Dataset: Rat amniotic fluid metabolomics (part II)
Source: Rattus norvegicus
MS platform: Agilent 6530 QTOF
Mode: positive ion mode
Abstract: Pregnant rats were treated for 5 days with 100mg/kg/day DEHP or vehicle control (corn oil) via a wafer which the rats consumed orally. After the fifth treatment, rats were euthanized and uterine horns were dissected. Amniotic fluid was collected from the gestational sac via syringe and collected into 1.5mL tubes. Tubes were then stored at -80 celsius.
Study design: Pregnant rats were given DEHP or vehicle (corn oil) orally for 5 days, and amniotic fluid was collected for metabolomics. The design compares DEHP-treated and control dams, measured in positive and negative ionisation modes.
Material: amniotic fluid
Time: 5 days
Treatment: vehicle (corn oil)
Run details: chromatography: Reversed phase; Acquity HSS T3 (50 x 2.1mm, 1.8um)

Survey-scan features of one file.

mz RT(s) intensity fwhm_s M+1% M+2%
583.303 1343 5.1e3 3 50 -
578.283 1343 5.1e3 2 - -
288.141 1343 4.8e3 4 - -
547.650 1343 4.7e3 2 73 -
453.798 1343 4.7e3 5 73 -
289.152 1343 4.5e3 3 - -
624.283 1343 4.2e3 3 - -
617.277 1343 3.7e3 3 - -
543.324 1343 3.6e3 4 - -
532.807 1343 3.4e3 3 - -
616.253 1343 3.4e3 3 - -
267.167 1343 3.0e3 6 - -
609.347 1343 2.3e3 20 - -
836.497 1343 2.2e3 2 - -
539.783 1343 2.2e3 2 - -
570.805 1343 2.0e3 3 - -
792.974 1343 1.9e3 2 - -
605.424 1343 1.1e4 3 - -
322.631 1343 1.1e4 4 38 -
649.449 1343 8.8e3 3 - -
446.791 1343 7.3e3 5 55 -
309.632 1343 5.2e3 3 - -
240.100 1343 2.8e3 4 - -
693.476 1344 6.0e3 3 48 -
100.960 1344 1.9e3 10 - -
737.501 1344 3.9e3 4 - -
185.107 1344 3.7e3 5 - -
433.258 1344 2.5e3 3 - -
280.263 1345 9.7e3 7 - -
416.773 1345 5.2e3 3 - -
277.213 1345 5.1e3 4 - -
402.265 1345 4.9e3 3 - -
446.284 1345 4.0e3 4 - -
424.275 1345 3.7e3 4 - -
411.233 1345 3.6e3 2 - -
429.311 1345 3.4e3 2 - -
159.609 1345 2.3e3 8 - -
424.770 1345 2.2e3 3 - -
443.318 1345 1.9e3 4 - -
352.219 1345 1.0e4 3 - -
618.352 1345 8.7e3 3 - -
317.663 1345 8.5e3 3 - -
596.369 1345 7.9e3 3 46 -
303.244 1345 5.3e3 4 - -
619.365 1345 3.5e3 3 - -
468.302 1345 3.0e3 4 - -
471.301 1345 3.0e3 5 51 -
490.314 1345 2.7e3 4 - -
227.144 1345 1.9e3 11 - -
176.611 1346 9.1e3 3 31 -
357.206 1346 5.6e3 2 - -
413.736 1346 3.8e3 4 - -
394.757 1346 3.5e3 4 77 -
156.100 1346 2.7e3 3 - -
319.231 1346 2.5e3 5 - -
414.245 1346 2.3e3 4 - -
487.337 1346 2.0e3 4 49 -
196.575 1346 2.0e3 7 - -
317.212 1346 2.0e3 2 - -
334.250 1346 2.0e3 7 - -
469.312 1346 8.7e3 3 33 -
175.113 1346 7.1e3 4 - -
324.163 1346 7.0e3 3 - -
328.160 1346 6.6e3 4 - -
273.178 1346 6.4e3 4 - -
371.192 1346 5.6e3 4 - -
299.189 1346 5.2e3 4 - -
539.396 1346 5.0e3 3 - -
310.201 1346 3.9e3 3 - -
335.152 1346 3.6e3 8 - -
415.282 1346 3.4e3 7 - -
579.340 1346 3.3e3 4 - -
383.254 1346 3.0e3 4 - -
354.202 1346 3.0e3 3 - -
287.674 1346 2.7e3 3 - -
397.124 1346 2.6e3 4 - -
299.250 1346 2.5e3 3 - -
364.206 1346 2.0e3 3 - -
365.192 1347 9.1e3 4 - -
324.238 1347 4.0e3 4 - -
503.322 1347 2.2e3 3 - -
409.263 1347 2.1e3 4 - -
475.305 1347 1.9e3 5 - -
460.281 1347 4.1e3 4 41 -
451.258 1347 2.8e3 4 - -
183.576 1347 2.8e3 4 - -
314.650 1347 2.7e3 3 - -
438.742 1347 2.3e3 2 - -
553.320 1347 2.2e3 3 - -
209.120 1348 8.0e3 3 30 -
582.545 1348 7.0e3 4 46 -
197.120 1348 5.2e3 5 - -
552.308 1348 5.0e3 3 - -
359.254 1348 3.9e3 6 - -
274.655 1348 9.6e3 3 - -
510.356 1348 7.9e3 3 37 -
532.338 1348 7.3e3 3 - -
330.245 1348 2.4e3 7 - -
168.121 1349 3.9e3 3 - -
679.420 1349 3.8e3 4 - -
